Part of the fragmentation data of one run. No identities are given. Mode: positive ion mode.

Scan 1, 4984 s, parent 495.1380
m/z;abundance
217.0172;334
259.0643;9999
327.0773;1180
383.1399;4677
439.2024;6782

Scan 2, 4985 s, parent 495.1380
m/z;abundance
258.9810;9999
383.1699;389
410.1724;351
413.2867;574
435.3148;1034
437.2880;536
439.1891;9452
459.4325;496
476.6957;1151
477.4062;1291

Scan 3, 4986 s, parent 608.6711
m/z;abundance
296.3031;889
414.3824;332
463.4118;596
495.3916;546
496.3242;1050
523.1461;1186
524.1885;527
527.3721;703
548.3990;1281
549.3495;1482
550.5154;851
551.3673;2366
552.3990;8821
553.3938;621
572.6288;713
590.6715;7229
591.5309;9999
592.5760;896

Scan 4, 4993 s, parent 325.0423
m/z;abundance
137.0398;640
181.0754;1045
193.0933;1016
195.1660;602
207.0885;580
237.1041;835
243.0749;825
251.2311;933
265.0318;9525
266.0549;2314
267.1115;2749
279.2124;1033
282.2150;726
283.0692;1482
289.1893;1575
306.2040;3169
307.2736;9999
308.2767;1215

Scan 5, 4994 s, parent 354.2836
m/z;abundance
103.0226;9999
175.0492;6000
269.0435;371
294.2426;627
295.1046;387
318.3756;396
336.2621;3259
337.2983;3100

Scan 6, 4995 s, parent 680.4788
m/z;abundance
565.4935;559
581.0151;638
592.5017;1084
595.2440;2551
596.0999;1550
598.5032;1160
599.2849;794
606.4930;681
620.5066;3406
621.5798;1077
622.4177;1556
623.3461;1265
624.4758;2667
636.4468;1004
637.3629;785
644.5761;1447
662.5026;9999
663.4709;4454

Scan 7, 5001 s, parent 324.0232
m/z;abundance
222.9762;5400
238.9997;383
264.0029;3825
264.9866;9999

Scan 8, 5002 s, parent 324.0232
m/z;abundance
123.0057;828
179.0277;1874
180.1001;715
235.1979;1108
239.1234;1445
250.1752;810
261.2274;870
263.2365;1894
264.0623;6161
265.0095;4685
266.0850;2091
279.1418;831
280.2758;720
282.2273;870
288.1690;765
305.2683;5683
306.3170;9999
307.3239;3076

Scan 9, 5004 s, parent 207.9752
m/z;abundance
109.0747;1795
111.0295;831
124.0709;1248
124.9585;4099
126.0087;2430
137.0592;833
147.0462;1191
148.1351;3427
149.0646;1285
151.1017;1148
161.1051;2112
166.1276;6259
166.9504;3630
180.0158;1775
189.1246;8598
190.1014;9999
191.1345;8007
193.0231;1798

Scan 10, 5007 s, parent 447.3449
m/z;abundance
85.0371;2588
99.0070;2106
141.0011;8334
148.9105;965
289.0317;9999
307.1243;3757
429.3251;669
431.1852;428

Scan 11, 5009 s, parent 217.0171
m/z;abundance
59.0642;426
111.0788;515
114.1468;522
115.0732;475
129.0508;344
143.0919;535
154.9926;3857
157.0485;9999
158.0550;741
173.0755;3986
174.1423;318
175.0967;1463
175.9394;865
181.1763;401
189.1455;559
199.0532;5786
200.1536;431

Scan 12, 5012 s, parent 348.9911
m/z;abundance
105.0412;559
179.1029;768
187.0630;837
233.2558;590
235.1391;842
261.1482;1482
267.0245;2053
288.2836;1014
289.1798;3349
291.2312;2142
303.3674;1640
304.3044;612
305.2629;1249
307.1071;1272
313.3281;859
330.2884;1525
331.2871;9999
332.3593;1435

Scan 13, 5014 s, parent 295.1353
m/z;abundance
122.9898;923
177.1998;539
179.0333;1627
181.0565;579
193.1472;568
195.2174;742
207.0566;1054
221.1639;947
235.1357;2355
237.0479;3415
239.1728;587
249.2511;923
253.2813;1543
259.2631;947
267.2058;765
276.1926;853
277.1899;9999
278.2686;974

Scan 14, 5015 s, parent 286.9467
m/z;abundance
104.9920;9999
177.0669;915

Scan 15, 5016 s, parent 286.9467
m/z;abundance
104.8891;9999
122.9619;341
155.0097;346
177.0905;473
204.9991;1024
227.1323;1222
229.0143;1573
241.1809;419
244.1308;814
245.2083;813
251.0949;399
268.1595;2098
269.1700;3208
270.1454;1363

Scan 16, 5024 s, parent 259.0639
m/z;abundance
114.8906;736
155.1581;743
156.9089;5429
177.0784;2120
179.0257;797
189.1480;692
198.1368;1016
199.1294;2617
199.9571;1110
201.1061;2301
213.1256;1189
215.0862;1565
216.2265;2514
217.0040;9999
231.1779;882
240.2827;2661
241.1651;9340
242.1331;4567

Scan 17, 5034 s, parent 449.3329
m/z;abundance
104.9910;4286
119.1407;2173
120.8912;2270
136.0539;1997
149.0221;4032
151.0282;2355
175.0364;2516
179.0262;9999
211.0523;2429
266.9863;5157
270.3380;3398
388.4778;2474
420.6803;3024
431.3520;5800
431.3930;4328

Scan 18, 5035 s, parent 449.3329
m/z;abundance
85.0256;1163
99.0757;852
141.0709;3208
142.1625;1592
289.1901;1182
290.1831;3296
291.1872;2575
308.1948;1404
309.2782;1249
361.2769;1086
365.2997;758
367.1612;2268
387.3365;1200
389.1998;5253
391.2331;2668
413.2467;823
431.3358;9999
432.3221;2514

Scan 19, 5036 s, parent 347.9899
m/z;abundance
121.1236;862
205.1615;564
224.1459;553
228.0853;632
260.2945;1251
263.1118;964
276.1799;737
288.2113;4116
289.1461;843
290.1398;1481
304.2154;1366
305.2436;2261
306.2352;2025
306.9914;676
319.3810;1020
329.3239;2715
330.3038;9999
331.2672;3542

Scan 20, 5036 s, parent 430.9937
m/z;abundance
98.9838;9999
104.9920;5439
184.9841;364
208.9530;4279
210.9495;2063
311.2944;4951
312.2964;1120
320.9185;472
342.0174;393
343.0154;752
361.0238;562

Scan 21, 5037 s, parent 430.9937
m/z;abundance
104.9872;1327
209.0817;1238
211.0720;930
237.1385;2156
311.3823;9535
318.9639;4926
321.0249;9999
343.1655;2424
346.3027;926
349.1202;3713
370.2981;1335
371.2107;3261
372.2782;1028
373.2293;3496
395.4278;982
412.3838;2394
413.3676;8817
414.3443;1771

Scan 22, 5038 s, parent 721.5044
m/z;abundance
107.9543;552
118.9729;460
132.1678;519
137.1547;544
152.0363;547
184.0731;9999
185.0759;1379
195.0349;626
268.9325;635
285.1329;512
314.8988;662
331.1122;543
337.1005;598
400.9985;1222
409.4855;516
448.9499;498
584.7376;518

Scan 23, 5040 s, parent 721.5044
m/z;abundance
184.0809;3016
469.3744;1972
485.4023;1393
597.6138;1557
605.5908;1753
636.3860;3009
637.2109;2185
639.3002;4461
645.5836;1620
658.4535;1758
661.3786;7973
662.2800;1740
663.4589;4983
677.5200;1490
685.5818;2361
702.7339;6096
703.6996;9999
704.7599;3290

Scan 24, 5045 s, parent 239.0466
m/z;abundance
133.0325;488
178.1426;401
179.0073;7704
181.0450;379
182.1035;927
193.1017;649
195.0131;4221
196.0309;9999
197.0185;4050
220.1083;481
221.1602;3852
222.2414;623

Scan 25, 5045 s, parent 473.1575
m/z;abundance
103.0749;905
104.9918;1293
116.9675;633
172.2151;357
181.0831;397
195.0358;6774
207.9585;390
237.0826;5089
253.0026;353
267.1175;339
296.9415;704
319.1063;345
320.9707;454
325.1630;445
339.7791;328
361.1571;3813
415.2885;364
417.2184;9999

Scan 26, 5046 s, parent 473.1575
m/z;abundance
195.0202;1263
237.0662;9999
253.2211;383
287.1223;778
311.0971;395
385.2473;488
388.1537;778
389.1509;366
391.1885;438
411.4616;411
413.1273;2165
415.2590;1379
416.3964;588
417.2935;9345
437.3000;623
454.4248;651
455.3951;3174
456.3294;815

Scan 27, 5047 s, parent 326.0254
m/z;abundance
98.9838;1435
163.0339;348
174.9922;364
223.9944;2462
224.9787;5141
233.0360;702
249.9737;1235
266.0055;1418
266.9863;9999
267.0107;2112
267.9928;665

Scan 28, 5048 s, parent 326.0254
m/z;abundance
133.0347;1116
136.9977;940
175.0123;626
183.0786;641
195.0848;577
197.0645;1208
239.2021;464
245.0288;1545
250.9491;3835
253.1545;721
267.0197;9999
268.1830;622
269.1277;685
285.2583;993
291.1626;483
308.2649;758
309.2092;3762
310.2713;605

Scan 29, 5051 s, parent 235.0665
m/z;abundance
114.9519;540
132.9627;1505
156.9991;1227
175.0090;323
193.0202;9999
235.0683;1378

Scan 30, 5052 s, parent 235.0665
m/z;abundance
122.9446;302
139.0422;415
175.0051;1103
177.0874;410
179.0794;556
189.1520;543
192.9489;9999
207.1323;387
217.0713;3574
217.9432;426

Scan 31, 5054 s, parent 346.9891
m/z;abundance
90.1094;1263
104.9919;9999
123.1185;1218
158.8504;1344
184.9857;1513
186.9929;1484
223.1708;986
223.9621;1169
235.8064;1126
241.1590;1180
286.9812;3045
298.3107;1237
328.2449;1266

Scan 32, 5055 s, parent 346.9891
m/z;abundance
135.1028;1135
161.0848;730
186.9314;1997
193.0735;626
219.2663;875
264.9434;2561
284.9308;899
286.9241;3552
287.9160;741
289.0842;3996
301.1859;1384
302.3438;674
303.1837;1726
305.1904;1781
319.3719;1233
328.2796;2168
329.1909;9999
330.2556;1949

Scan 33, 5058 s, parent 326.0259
m/z;abundance
222.9938;345
223.9779;761
224.9787;3078
266.0056;4087
266.9891;9999

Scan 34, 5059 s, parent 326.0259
m/z;abundance
123.1187;452
193.0387;455
241.1530;452
244.1923;419
251.1616;688
265.2812;2433
266.0263;9999
267.0225;2459
268.1583;758
283.2405;786
284.1342;839
289.2810;400
290.2719;468
291.2749;511
298.2569;462
307.2407;3349
308.3197;4934
309.2888;1673

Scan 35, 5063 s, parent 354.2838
m/z;abundance
102.9579;9999
175.0627;4851
269.0172;391
294.1902;752
312.1781;444
336.2315;2342
337.2784;3352

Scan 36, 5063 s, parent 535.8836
m/z;abundance
123.1161;413
149.0447;1244
221.0857;388
281.0508;3325
299.0616;1780
302.9081;1322
304.9034;554
320.9194;1023
322.9149;615
358.8438;959
371.1625;381
374.8415;384
415.0360;2031
417.8563;5136
433.8522;1171
434.8608;696
451.8594;881
476.8694;9999

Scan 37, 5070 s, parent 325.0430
m/z;abundance
181.0580;1088
193.1275;899
237.1353;635
241.1932;600
243.1467;1211
251.3051;1326
263.3033;898
264.2697;959
265.0798;9999
266.1232;2192
267.0960;2458
279.2473;946
281.2017;591
283.2545;1277
289.3066;1315
306.2578;2636
307.2959;9623
308.3085;786

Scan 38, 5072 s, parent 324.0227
m/z;abundance
222.9762;7265
238.9993;337
264.0028;3969
264.9867;9999

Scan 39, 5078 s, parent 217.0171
m/z;abundance
115.0402;708
155.0123;2201
157.0067;9999
157.9933;735
159.0960;402
173.0598;2986
174.1066;396
175.0808;2151
175.9364;904
181.0432;806
182.1086;529
189.1344;518
199.1152;4340

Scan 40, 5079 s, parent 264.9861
m/z;abundance
95.0459;680
109.0965;520
111.0719;414
121.0037;599
123.0325;546
135.0181;585
137.0009;612
149.1279;633
165.0813;567
177.0605;657
191.1062;557
205.0589;1089
206.9952;635
223.1428;613
229.2570;504
246.2044;1003
247.1925;9999
248.1217;456

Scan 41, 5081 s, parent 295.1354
m/z;abundance
123.1139;841
177.1877;562
179.0615;1077
181.0712;648
197.2085;525
207.0000;652
221.1421;1485
224.9860;518
235.0620;3527
237.0737;3791
249.1915;734
252.0902;705
253.1122;1230
259.2568;1315
267.2660;889
276.1834;1063
277.2170;9999
278.2566;2192

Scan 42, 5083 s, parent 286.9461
m/z;abundance
104.8922;9999
169.0449;564
177.2030;926
187.0549;453
204.9746;1544
212.2079;615
213.0809;893
223.0004;541
226.1028;441
227.0580;1330
228.0769;632
229.0032;2239
241.0914;790
244.1588;766
245.0418;1523
268.1902;627
269.2028;2583
270.2657;1256

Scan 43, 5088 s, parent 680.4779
m/z;abundance
515.9529;763
568.2850;793
574.6193;1131
595.2324;2925
596.1403;1227
598.3135;1596
599.3218;1099
620.4427;4710
621.4333;1513
622.5438;2976
623.2849;2740
624.3982;2859
639.4567;782
644.4994;1587
645.6259;875
661.8105;777
662.6884;9999
663.4882;3078

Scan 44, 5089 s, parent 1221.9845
m/z;abundance
589.9812;1638
845.8821;2368
903.2761;1314
965.9112;1323
977.0147;1268
1026.2947;1527
1062.1611;1220
1120.2197;1465
1139.8064;1755
1148.1833;1134
1160.2660;2083
1162.2080;4437
1167.9301;1502
1178.2345;1427
1186.4044;1832
1188.5627;1543
1204.1207;9999
1205.2925;2294

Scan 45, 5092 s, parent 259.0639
m/z;abundance
156.9297;3000
163.1744;482
175.1081;507
176.9982;1669
195.1566;501
197.1454;486
199.1854;1908
201.0388;951
203.0998;464
212.0252;595
213.0245;668
215.0746;1636
216.9614;9999
218.0402;666
223.1500;1041
240.2711;1831
241.0918;4804
242.0928;1799

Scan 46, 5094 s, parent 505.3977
m/z;abundance
389.3244;655
399.3528;485
417.4397;948
420.1613;1014
421.2579;593
423.1317;1953
431.2945;460
443.4770;589
445.2571;3669
445.9786;594
447.2355;2209
448.3290;616
461.3976;792
469.4752;1086
487.4834;9999
488.5687;2822
496.8601;2313
497.5504;621

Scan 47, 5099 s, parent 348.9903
m/z;abundance
184.9441;649
186.9389;676
195.1598;620
209.1448;564
233.1814;657
261.2097;663
263.1498;712
266.9642;2951
288.1876;1034
289.1901;2016
290.1742;875
291.1600;2392
303.2451;1412
307.1921;691
313.2800;1279
330.2825;1233
331.2655;9999
332.2882;1064

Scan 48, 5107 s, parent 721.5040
m/z;abundance
108.9636;594
133.1186;620
150.9722;595
155.0617;482
180.8363;608
184.0732;9999
254.0150;590
283.9894;566
400.9903;898
538.7865;585
595.8661;593
651.9139;589
655.3724;573

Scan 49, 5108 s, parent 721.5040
m/z;abundance
184.0666;3621
335.0974;1399
437.1516;1454
574.8137;1904
580.5282;1359
581.3579;1302
597.6278;2237
636.3348;3163
637.1555;3431
639.3062;4514
640.1562;1350
661.4414;7767
662.6639;1974
663.5988;4884
685.8691;1510
702.6930;2704
703.6188;9999
704.6646;3559

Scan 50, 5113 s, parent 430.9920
m/z;abundance
98.9838;9999
104.9919;5673
186.9965;424
208.9529;4267
210.9499;2051
311.2940;6747
312.2963;1028
320.9190;581
342.0152;399
343.0160;939
361.0231;710

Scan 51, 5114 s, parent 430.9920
m/z;abundance
104.9805;970
208.8588;1495
237.0870;1481
311.2648;8529
312.2451;2839
318.9175;5903
320.8973;9999
343.0927;2732
346.1407;1198
348.9354;4001
370.3867;1186
371.1537;3242
373.1473;1921
387.2922;704
395.1088;1190
412.3858;2976
413.3839;6327
422.4722;978

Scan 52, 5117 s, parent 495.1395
m/z;abundance
259.0645;9999
383.1404;1293
439.2026;4558

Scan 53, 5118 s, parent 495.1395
m/z;abundance
258.9979;9999
383.2482;425
413.3740;430
435.2510;1330
439.1915;8163
459.2417;362
476.3656;898
477.3878;2274
478.4323;387

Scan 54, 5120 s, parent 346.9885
m/z;abundance
104.9919;9999
123.0804;2280
184.9855;1811
286.9790;3929
302.3605;1228
336.2035;1148
341.8073;1197

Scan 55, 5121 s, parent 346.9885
m/z;abundance
161.0311;887
186.9983;2436
219.1913;1083
251.1157;774
262.0828;1296
265.0060;4614
277.1607;981
287.0279;3650
289.0388;3718
301.2220;1042
302.1893;884
303.0811;1175
303.9914;1362
305.0753;1588
311.7885;1127
328.2708;871
329.2163;9999
330.3204;1986

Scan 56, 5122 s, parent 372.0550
m/z;abundance
283.3441;421
287.0750;922
290.0152;829
290.9554;555
311.0372;346
312.1121;441
313.9393;9999
314.9509;1100
353.2651;418
354.3139;1070
355.2826;506

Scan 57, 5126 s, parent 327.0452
m/z;abundance
98.9838;1343
163.0338;390
174.9919;570
223.9945;1685
224.9787;3215
249.9737;1066
266.0054;1643
266.9861;9999
267.0099;2500
267.9926;632

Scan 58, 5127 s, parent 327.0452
m/z;abundance
133.0138;705
136.9727;556
175.0535;814
183.0266;445
197.0185;1153
239.2845;476
245.1270;1134
251.0100;4011
253.1869;1001
266.1502;549
267.1032;9999
268.1792;682
269.2041;687
284.2103;510
285.1230;551
291.1758;552
309.2281;2903
310.2457;774

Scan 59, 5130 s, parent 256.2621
m/z;abundance
116.1136;713
137.0423;727
169.1747;525
172.0825;539
174.9587;937
181.0379;565
182.1844;595
196.0943;5258
197.0223;1262
198.0473;1075
198.9581;564
213.0385;872
214.0827;2080
215.1046;1533
220.1490;1501
221.1786;2187
238.2019;9999
239.1315;7011

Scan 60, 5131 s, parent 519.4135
m/z;abundance
255.1009;651
311.3001;640
434.1164;1618
435.1088;1091
437.2238;1327
445.4432;1531
457.5067;747
459.3311;3532
460.3084;1058
461.4555;2797
462.3524;967
475.4519;1047
476.5174;560
477.3998;717
478.3988;757
501.4822;9999
502.5768;1677
510.9859;810

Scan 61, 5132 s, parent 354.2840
m/z;abundance
103.0018;9999
175.0088;4880
273.0996;323
294.2402;435
295.1698;399
296.1742;318
318.2284;301
336.2554;2134
337.2963;3100

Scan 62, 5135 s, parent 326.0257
m/z;abundance
223.9780;456
224.9785;1971
266.0055;4484
266.9890;9999

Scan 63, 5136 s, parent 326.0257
m/z;abundance
181.1069;352
193.1236;466
241.0085;418
251.0988;560
252.1450;473
264.2826;395
265.1009;1006
266.0236;9999
267.0318;2937
268.1213;499
281.2273;762
282.3007;496
289.2996;633
290.3543;633
291.2449;369
307.3218;3923
308.2848;4353
309.2578;1333

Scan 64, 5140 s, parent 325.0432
m/z;abundance
123.0985;680
179.1805;630
181.1270;551
193.1327;758
233.2845;589
237.2015;731
243.1166;796
251.1910;936
263.2928;687
265.0805;8070
266.0528;2312
267.1120;2793
281.2121;530
283.1940;1005
289.3519;1083
306.3423;2091
307.2808;9999
308.2340;988

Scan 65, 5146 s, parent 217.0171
m/z;abundance
59.0398;818
98.1015;357
128.9780;369
154.9893;1998
157.0024;9999
157.9713;656
161.1256;410
173.0206;4106
175.0647;785
175.9954;460
189.1284;1023
198.2141;457
199.0302;6191

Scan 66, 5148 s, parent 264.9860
m/z;abundance
95.0926;436
97.1220;542
109.1142;457
121.0666;554
135.1261;491
149.0754;641
151.1022;359
163.1443;841
177.0663;699
205.1058;1312
207.1144;720
209.1600;369
222.1893;402
229.1679;706
236.1649;327
246.1708;1147
247.2104;9999
248.1596;445

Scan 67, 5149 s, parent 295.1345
m/z;abundance
109.0958;526
123.0952;493
137.0858;710
179.1107;1248
195.1841;587
207.0681;1306
221.2089;975
235.1655;2470
236.1629;659
237.1046;3156
249.2088;1266
251.1534;679
253.1462;940
259.2277;1116
267.3123;568
276.3438;701
277.2266;9999
278.2322;1866

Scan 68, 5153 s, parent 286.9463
m/z;abundance
104.9920;9999
177.0672;1064

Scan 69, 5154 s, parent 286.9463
m/z;abundance
104.9286;9999
177.0192;659
199.1650;401
204.9977;1714
213.2088;897
214.1497;424
226.2137;731
227.0432;1825
228.8574;3435
231.2242;388
241.2209;695
242.1971;424
244.1496;963
245.1096;795
251.1626;471
268.1872;2024
269.1422;3818
270.1624;1236

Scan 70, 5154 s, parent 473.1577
m/z;abundance
103.0747;1103
104.9920;1306
116.9676;566
195.0358;6888
209.0778;340
211.0920;316
237.0825;3631
295.7860;327
323.1786;319
325.1576;490
361.1558;3067
363.1704;363
417.2180;9999

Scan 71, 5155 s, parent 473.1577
m/z;abundance
195.0076;1185
237.0577;9999
287.1557;469
315.2476;524
388.2842;486
389.1701;643
391.1595;1290
399.3153;454
412.3613;469
413.2336;1926
414.4545;522
415.2344;1843
417.3031;8730
437.3499;495
454.4133;1260
455.3836;3542
456.1613;1100
464.8711;460

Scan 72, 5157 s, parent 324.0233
m/z;abundance
179.1334;755
180.0563;862
209.0576;878
239.0002;1008
263.2621;2090
264.1671;5278
265.0429;3859
266.1284;1826
267.1985;834
277.3269;912
278.3080;723
281.1735;713
282.1310;864
288.2967;969
289.2362;785
305.2663;6664
306.2837;9999
307.2761;2228

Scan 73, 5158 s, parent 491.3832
m/z;abundance
270.2557;796
351.1043;826
389.2697;884
403.3962;1545
407.2766;789
409.2001;3797
417.1956;1114
429.4727;880
431.3390;3270
433.2305;2370
445.4305;915
447.2596;1211
449.2043;1067
450.2696;936
455.6600;1282
473.4040;9999
474.4034;2772
483.3276;852

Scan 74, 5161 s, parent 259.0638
m/z;abundance
121.0042;446
135.1164;545
149.0975;801
156.9301;3405
174.0215;832
176.9724;2243
180.1795;389
185.0092;733
189.1308;805
199.0062;3552
199.9552;571
202.0146;413
213.1064;1470
217.0685;9999
231.2286;1232
240.2777;2798
241.0953;6664
242.2620;1330

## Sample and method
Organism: Homo sapiens
Mass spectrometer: LTQ Orbitrap Velos
Study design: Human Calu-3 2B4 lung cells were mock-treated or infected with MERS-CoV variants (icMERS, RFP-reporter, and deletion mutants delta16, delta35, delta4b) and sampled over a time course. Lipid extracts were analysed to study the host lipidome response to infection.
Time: 7 hours
Method: lipidomics, positive mode
Material: Calu-3 2B4 cells
Treatment: icMERS-CoV infection
Study: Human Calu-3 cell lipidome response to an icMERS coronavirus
